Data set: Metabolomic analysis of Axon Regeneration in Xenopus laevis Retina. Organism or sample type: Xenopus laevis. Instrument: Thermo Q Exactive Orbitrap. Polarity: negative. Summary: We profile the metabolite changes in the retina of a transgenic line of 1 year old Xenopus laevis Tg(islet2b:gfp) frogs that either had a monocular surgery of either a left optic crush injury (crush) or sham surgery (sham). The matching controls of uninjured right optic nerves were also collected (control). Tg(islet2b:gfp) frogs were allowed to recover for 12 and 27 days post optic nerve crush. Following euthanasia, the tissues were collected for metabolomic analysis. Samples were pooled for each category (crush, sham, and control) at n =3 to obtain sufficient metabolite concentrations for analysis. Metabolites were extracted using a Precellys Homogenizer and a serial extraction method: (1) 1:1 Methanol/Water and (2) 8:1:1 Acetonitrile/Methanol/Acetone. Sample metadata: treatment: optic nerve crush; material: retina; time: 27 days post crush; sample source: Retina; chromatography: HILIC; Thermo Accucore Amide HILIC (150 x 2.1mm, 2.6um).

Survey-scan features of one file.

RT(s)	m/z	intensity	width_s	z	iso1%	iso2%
216	220.814	4.9e3	20	-	-	-
216	222.830	4.7e3	20	-	-	-
216	218.817	4.6e3	21	-	-	-
216	173.094	4.1e3	9	-	-	-
216	174.088	4.1e3	28	-	-	-
216	239.760	4.1e3	15	-	-	-
216	224.803	4.0e3	5	-	-	-
216	165.836	3.6e3	6	-	-	-
216	387.078	3.4e3	5	-	-	-
216	368.084	3.4e3	18	-	-	-
216	192.051	3.3e3	21	-	-	-
216	408.179	3.2e3	8	-	-	-
216	300.031	3.1e3	19	-	-	-
216	436.072	2.8e3	30	-	-	-
216	119.993	2.7e3	18	-	-	-
216	210.884	2.3e3	17	-	-	-
216	254.012	2.2e3	28	-	-	-
216	100.904	2.1e3	13	-	-	-
217	391.189	2.4e4	15	-	-	-
217	105.018	1.8e4	9	-	-	-
217	112.982	7.7e3	16	-	-	-
217	153.991	6.4e3	16	-	-	-
217	352.073	5.7e3	5	-	-	-
217	224.827	4.9e3	5	-	-	-
217	199.799	4.4e3	8	-	-	-
217	179.862	3.2e3	24	-	-	-
217	87.711	2.8e3	15	-	-	-
217	162.835	2.7e3	12	-	-	-
218	87.713	2.7e3	10	-	-	-
218	297.869	2.2e3	26	-	-	-
221	246.805	2.3e3	7	-	-	-
221	273.827	2.2e3	9	-	-	-
222	789.387	2.6e3	12	-	-	-
223	241.758	6.4e3	15	-	-	-
224	123.901	4.8e4	7	-	-	-
224	225.795	3.5e4	14	1	8	-
224	144.991	2.5e4	20	-	-	-
224	345.184	1.4e4	15	-	-	-
224	157.870	1.4e4	16	-	-	-
224	164.004	8.9e3	8	-	-	-
224	127.896	7.5e3	15	-	-	-
224	197.802	6.2e3	9	-	-	-
224	177.844	5.2e3	6	-	-	-
224	126.880	4.6e3	9	-	-	-
224	167.836	4.3e3	29	-	-	-
224	179.841	4.2e3	6	-	-	-
224	144.893	3.9e3	7	-	-	-
224	265.148	3.7e3	8	-	-	-
224	178.880	3.4e3	15	-	-	-
224	264.136	3.3e3	17	-	-	-
224	128.877	3.0e3	4	-	-	-
224	429.145	2.8e3	14	-	-	-
224	146.907	2.8e3	18	-	-	-
224	220.100	2.6e3	21	-	-	-
224	157.862	2.3e3	16	-	-	-
224	275.824	2.3e3	8	-	-	-
224	139.896	2.3e3	16	-	-	-
224	229.791	2.2e3	12	-	-	-
224	419.085	2.2e3	13	-	-	-
225	257.819	3.8e4	7	-	-	-
225	180.972	3.4e4	5	-	-	-
225	158.846	2.5e4	8	-	-	-
225	421.227	2.4e4	8	1	28	-
225	107.993	2.3e4	7	-	-	-
225	135.970	2.0e4	7	-	-	-
225	248.961	1.8e4	6	-	-	-
225	105.018	1.6e4	4	-	-	-
225	219.855	1.3e4	5	-	-	-
225	524.279	1.3e4	15	-	-	-
225	137.008	1.2e4	5	-	-	-
225	146.938	1.0e4	6	-	-	-
225	221.852	9.9e3	6	-	-	-
225	179.902	8.6e3	6	-	-	-
225	159.869	8.5e3	7	-	-	-
225	270.065	7.5e3	7	-	-	-
225	105.959	6.4e3	14	-	-	-
225	130.956	6.1e3	7	-	-	-
225	88.003	5.0e3	5	-	-	-
225	146.965	4.7e3	4	-	-	-
225	119.946	4.1e3	7	-	-	-
225	203.844	4.1e3	15	-	-	-
225	332.922	4.0e3	6	-	-	-
225	170.943	4.0e3	4	-	-	-
225	265.851	3.4e3	5	-	-	-
225	174.864	2.6e3	5	-	-	-
225	152.925	2.5e3	42	-	-	-
225	309.102	2.2e3	42	-	-	-
226	138.859	4.2e4	10	-	-	-
226	189.858	3.8e4	4	1	4	-
226	128.959	3.5e4	6	-	-	-
226	257.053	3.1e4	16	1	5	-
226	180.899	2.1e4	6	-	-	-
226	189.931	1.8e4	5	-	-	-
226	172.867	1.6e4	7	-	-	-
226	172.084	1.6e4	13	-	-	-
226	307.961	1.5e4	9	-	-	-
226	305.963	1.5e4	14	-	-	-
226	231.931	1.5e4	7	-	-	-
226	102.956	1.3e4	4	-	-	-
226	139.001	1.2e4	10	-	-	-
226	298.097	1.1e4	21	-	-	-
226	316.948	1.0e4	5	-	-	-
226	163.839	9.8e3	6	-	-	-
226	118.013	8.4e3	6	-	-	-
226	321.103	7.5e3	7	-	-	-
226	284.081	7.0e3	15	-	-	-
226	293.089	6.6e3	8	-	-	-
226	277.131	6.4e3	9	-	-	-
226	162.902	6.2e3	20	-	-	-
226	309.958	6.2e3	15	-	-	-
226	196.947	5.8e3	4	-	-	-
226	249.099	5.7e3	8	-	-	-
226	114.989	5.4e3	13	-	-	-
226	264.935	5.3e3	6	-	-	-
226	325.185	5.2e3	6	-	-	-
226	136.909	5.1e3	7	-	-	-
226	384.936	4.9e3	5	-	-	-
226	144.894	4.7e3	6	-	-	-
226	89.023	4.4e3	5	-	-	-
226	192.928	4.0e3	7	-	-	-
226	157.967	3.8e3	7	-	-	-
226	169.873	3.7e3	8	-	-	-
226	188.933	3.6e3	16	-	-	-
226	158.978	3.6e3	6	-	-	-
226	612.331	3.5e3	15	-	-	-
226	98.906	3.3e3	27	-	-	-
226	87.007	3.3e3	8	-	-	-
226	92.927	3.1e3	6	-	-	-
226	181.899	3.1e3	14	-	-	-
226	253.827	3.0e3	9	-	-	-
226	75.007	2.9e3	5	-	-	-
226	135.075	2.6e3	22	-	-	-
226	272.062	2.6e3	18	-	-	-
226	87.712	2.6e3	38	-	-	-
226	339.200	2.5e3	10	-	-	-
226	230.007	2.2e3	20	-	-	-
227	68.994	1.9e4	5	-	-	-
227	80.973	7.2e3	13	-	-	-
227	204.944	6.2e3	8	-	-	-
227	257.047	4.1e3	7	-	-	-
227	172.941	3.4e3	8	-	-	-
227	172.065	3.4e3	26	-	-	-
227	197.779	2.3e3	7	-	-	-
228	112.982	4.2e3	9	-	-	-
231	186.103	4.4e4	4	-	-	-
231	172.110	2.5e3	10	-	-	-
236	198.808	4.1e4	12	1	8	-
236	170.870	2.4e4	5	-	-	-
236	180.899	1.9e4	5	-	-	-
236	135.970	1.5e4	6	-	-	-
236	231.932	9.6e3	4	-	-	-
236	219.855	9.1e3	4	-	-	-
236	139.001	8.7e3	13	-	-	-
236	129.975	8.0e3	5	-	-	-
236	146.938	8.0e3	5	-	-	-
236	105.959	6.2e3	12	-	-	-
236	249.942	4.5e3	6	-	-	-
236	384.936	3.5e3	5	-	-	-
236	181.899	3.5e3	4	-	-	-
236	298.943	3.3e3	6	-	-	-
236	159.878	3.0e3	5	-	-	-
236	214.880	2.9e3	5	-	-	-
236	157.967	2.9e3	6	-	-	-
236	119.946	2.4e3	8	-	-	-
237	190.928	4.8e4	5	-	-	-
237	186.103	4.5e4	9	-	-	-
237	257.819	4.3e4	6	-	-	-
237	128.959	3.9e4	4	-	-	-
237	180.972	3.8e4	4	-	-	-
237	196.811	3.6e4	8	-	-	-
237	173.084	2.5e4	9	-	-	-
237	186.001	2.2e4	5	-	-	-
237	189.931	2.2e4	5	-	-	-
237	107.993	2.2e4	5	-	-	-
237	102.956	1.9e4	4	-	-	-
237	248.961	1.8e4	5	-	-	-
237	172.867	1.6e4	5	-	-	-
237	166.832	1.5e4	5	-	-	-
237	172.091	1.3e4	10	-	-	-
237	155.970	1.2e4	4	-	-	-
237	118.013	1.0e4	4	-	-	-
237	227.794	9.8e3	17	-	-	-
237	316.948	8.6e3	5	-	-	-
237	182.896	7.8e3	5	-	-	-
237	137.008	7.1e3	5	-	-	-
237	191.855	6.9e3	6	-	-	-
237	158.978	6.5e3	4	-	-	-
237	130.956	5.9e3	5	-	-	-
237	196.946	5.8e3	7	-	-	-
237	318.087	5.7e3	4	-	-	-
237	104.953	5.3e3	5	-	-	-
237	182.022	5.3e3	5	-	-	-
237	263.115	4.8e3	5	-	-	-
237	224.803	4.8e3	6	-	-	-
237	107.985	4.6e3	8	-	-	-
237	88.003	4.6e3	5	-	-	-
237	352.073	4.5e3	5	-	-	-
237	224.827	4.5e3	6	-	-	-
237	222.830	4.5e3	6	-	-	-
237	204.944	4.4e3	6	-	-	-
237	264.935	4.4e3	4	-	-	-
237	260.104	4.3e3	4	-	-	-
237	192.928	4.3e3	4	-	-	-
237	256.822	4.3e3	7	-	-	-
237	179.841	4.0e3	6	-	-	-
237	238.932	3.8e3	6	-	-	-
237	311.169	3.8e3	5	-	-	-
237	300.093	3.6e3	8	-	-	-
237	118.930	3.4e3	3	-	-	-
237	258.916	3.3e3	6	-	-	-
237	566.347	3.3e3	5	-	-	-
237	188.933	3.2e3	4	-	-	-
237	119.993	2.9e3	3	-	-	-
237	486.069	2.4e3	9	-	-	-
237	419.084	2.2e3	29	-	-	-
237	229.791	2.2e3	17	-	-	-
238	195.805	6.0e3	20	-	-	-
238	87.717	2.3e3	6	-	-	-
241	112.987	4.7e3	7	-	-	-
241	131.035	2.4e3	7	-	-	-
243	190.928	2.5e4	4	-	-	-
243	68.994	2.2e4	16	-	-	-
243	105.959	6.0e3	7	-	-	-
243	156.056	5.3e3	6	-	-	-
244	105.018	1.6e4	3	-	-	-
244	213.802	5.0e3	13	-	-	-
244	789.400	2.3e3	16	-	-	-
246	197.803	1.1e4	18	-	-	-
246	169.833	3.2e3	9	-	-	-
247	123.901	4.6e4	6	-	-	-
247	189.857	3.7e4	4	-	-	-
247	125.899	2.0e4	18	-	-	-
247	144.991	2.0e4	13	-	-	-
247	125.898	1.6e4	9	-	-	-
247	186.001	1.2e4	7	-	-	-
247	172.083	1.1e4	7	-	-	-
247	178.977	1.0e4	16	-	-	-
247	139.001	8.2e3	10	-	-	-
247	206.012	8.2e3	34	-	-	-
247	159.869	7.5e3	8	-	-	-
247	177.865	6.3e3	19	-	-	-
247	118.004	5.4e3	32	-	-	-
247	164.004	5.3e3	15	-	-	-
247	273.827	2.5e3	17	-	-	-
247	302.028	2.3e3	15	-	-	-
248	186.103	4.6e4	7	-	-	-
248	173.084	2.2e4	4	-	-	-
248	157.872	2.0e4	10	-	-	-
248	172.084	1.4e4	8	-	-	-
248	172.091	1.0e4	6	-	-	-
248	418.081	9.6e3	34	-	-	-
248	156.056	8.4e3	4	-	-	-
248	178.815	5.9e3	8	-	-	-
248	153.991	5.8e3	28	-	-	-
248	211.805	4.1e3	8	-	-	-
248	208.059	2.9e3	12	-	-	-
248	141.867	2.6e3	16	-	-	-
250	105.018	3.0e4	5	-	-	-
250	107.993	2.5e4	4	-	-	-
250	189.858	2.3e4	7	-	-	-
250	102.956	2.1e4	7	-	-	-
250	137.008	9.2e3	4	-	-	-
250	179.841	6.4e3	7	-	-	-
250	104.953	6.3e3	10	-	-	-
250	267.848	3.7e3	9	-	-	-
251	197.802	1.9e4	16	-	-	-
251	199.798	7.0e3	14	-	-	-
251	162.834	5.2e3	9	-	-	-
252	568.268	6.3e3	19	-	-	-
252	87.712	2.5e3	16	-	-	-
253	170.870	4.2e4	9	-	-	-
253	190.928	3.4e4	10	-	-	-
253	172.867	2.8e4	9	-	-	-
253	180.899	2.7e4	6	-	-	-
253	443.679	2.6e4	5	-	-	-
253	189.931	2.4e4	9	-	-	-
253	105.018	1.8e4	4	-	-	-
253	469.713	1.6e4	15	-	-	-
253	173.084	1.6e4	10	-	-	-
253	171.870	1.5e4	5	-	-	-
253	179.902	1.5e4	10	-	-	-
253	467.716	1.2e4	5	-	-	-
253	445.676	1.1e4	16	-	-	-
253	182.896	1.0e4	7	-	-	-
253	126.880	9.7e3	4	-	-	-
253	129.993	7.2e3	7	-	-	-
253	146.938	6.8e3	4	-	-	-
253	253.827	6.6e3	4	-	-	-
253	181.899	6.2e3	10	-	-	-
253	162.842	6.1e3	6	-	-	-
253	136.909	5.9e3	5	-	-	-
253	211.830	5.6e3	5	-	-	-
253	118.930	5.5e3	9	-	-	-
253	112.982	5.3e3	25	-	-	-
253	129.975	4.8e3	8	-	-	-
253	145.941	4.6e3	16	-	-	-
253	112.987	4.3e3	15	-	-	-
253	299.866	4.0e3	7	-	-	-
253	238.932	4.0e3	8	-	-	-
253	148.949	3.7e3	8	-	-	-
253	297.869	3.5e3	10	-	-	-
253	81.977	3.5e3	9	-	-	-
253	168.875	3.3e3	7	-	-	-
253	119.946	3.3e3	6	-	-	-
253	196.946	3.2e3	6	-	-	-
253	135.912	3.2e3	5	-	-	-
253	217.860	3.1e3	10	-	-	-
253	248.887	3.1e3	8	-	-	-
253	447.673	3.0e3	13	-	-	-
253	116.003	3.0e3	9	-	-	-
253	165.843	3.0e3	8	-	-	-
253	82.970	2.9e3	7	-	-	-
253	184.886	2.8e3	12	-	-	-
253	127.869	2.8e3	10	-	-	-
253	240.855	2.7e3	8	-	-	-
253	217.865	2.7e3	10	-	-	-
253	203.947	2.7e3	12	-	-	-
253	140.912	2.6e3	13	-	-	-
253	186.883	2.5e3	14	-	-	-
253	173.867	2.4e3	15	-	-	-
253	504.711	2.3e3	13	-	-	-
253	238.858	2.2e3	18	-	-	-
253	438.243	2.2e3	21	-	-	-
254	84.950	4.6e4	15	-	-	-
254	209.833	4.5e4	4	-	-	-
254	159.844	4.4e4	8	-	-	-
254	163.839	3.9e4	9	-	-	-
254	259.816	3.5e4	5	-	-	-
254	219.855	3.5e4	9	-	-	-
254	221.852	3.3e4	4	-	-	-
254	180.972	2.6e4	4	-	-	-
254	250.112	2.3e4	13	1	15	32
254	169.873	1.8e4	5	-	-	-
254	236.096	1.8e4	15	-	-	-
254	222.080	1.8e4	14	1	10	-
254	248.961	1.7e4	4	-	-	-
254	177.844	1.5e4	4	-	-	-
254	179.841	1.3e4	5	-	-	-
254	92.927	1.1e4	7	-	-	-
254	223.849	1.1e4	4	-	-	-
254	203.844	9.7e3	4	-	-	-
254	174.955	9.1e3	17	-	-	-
254	209.061	7.9e3	14	-	-	-
254	423.207	7.9e3	16	-	-	-
254	316.948	7.8e3	4	-	-	-
254	300.097	6.8e3	17	-	-	-
254	163.846	6.6e3	4	-	-	-
254	256.822	6.1e3	6	-	-	-
254	238.093	6.0e3	14	-	-	-
254	110.999	5.3e3	32	-	-	-
254	258.819	4.9e3	10	-	-	-
254	265.851	4.8e3	7	-	-	-
254	594.322	4.5e3	15	-	-	-
254	261.813	4.5e3	4	-	-	-
254	409.192	4.1e3	15	-	-	-
254	108.901	3.9e3	9	-	-	-
254	395.176	3.9e3	16	-	-	-
254	174.864	3.7e3	15	-	-	-
254	131.035	3.7e3	4	-	-	-
254	384.936	3.6e3	5	-	-	-
254	425.204	3.6e3	14	-	-	-
254	131.990	3.5e3	10	-	-	-
254	264.935	3.4e3	9	-	-	-
254	125.872	3.0e3	5	-	-	-
254	231.071	2.7e3	14	-	-	-
254	518.075	2.6e3	39	-	-	-
254	339.200	2.4e3	23	-	-	-
255	94.924	6.8e3	13	-	-	-
255	211.058	2.2e3	18	-	-	-
256	177.845	5.7e3	6	-	-	-
257	164.004	4.0e3	17	-	-	-
257	237.099	2.4e3	23	-	-	-
258	158.846	4.3e4	5	-	-	-
258	189.931	1.0e4	10	-	-	-
258	471.710	8.4e3	10	-	-	-
258	224.077	5.2e3	15	-	-	-
258	197.733	4.3e3	5	-	-	-
258	197.779	4.3e3	5	-	-	-
258	195.783	3.2e3	12	-	-	-
258	195.737	3.1e3	8	-	-	-
259	91.003	1.4e4	6	-	-	-
259	417.644	5.3e3	9	-	-	-
259	87.709	2.6e3	7	-	-	-
261	158.990	4.7e4	8	-	-	-
261	186.103	2.2e4	5	-	-	-
261	105.959	6.9e3	4	-	-	-
261	179.841	6.7e3	5	-	-	-
261	172.083	6.7e3	8	-	-	-
261	231.818	2.2e3	7	-	-	-
265	173.084	9.2e3	4	-	-	-
265	139.001	4.9e3	13	-	-	-
269	105.018	1.0e4	4	-	-	-
269	102.956	9.8e3	3	-	-	-
270	258.047	4.5e4	4	-	-	-
270	259.816	3.3e4	8	-	-	-
270	84.950	2.5e4	9	-	-	-
270	189.931	2.4e4	4	-	-	-
270	437.687	2.4e4	14	-	-	-
270	223.798	2.2e4	5	-	-	-
270	186.103	1.8e4	4	-	-	-
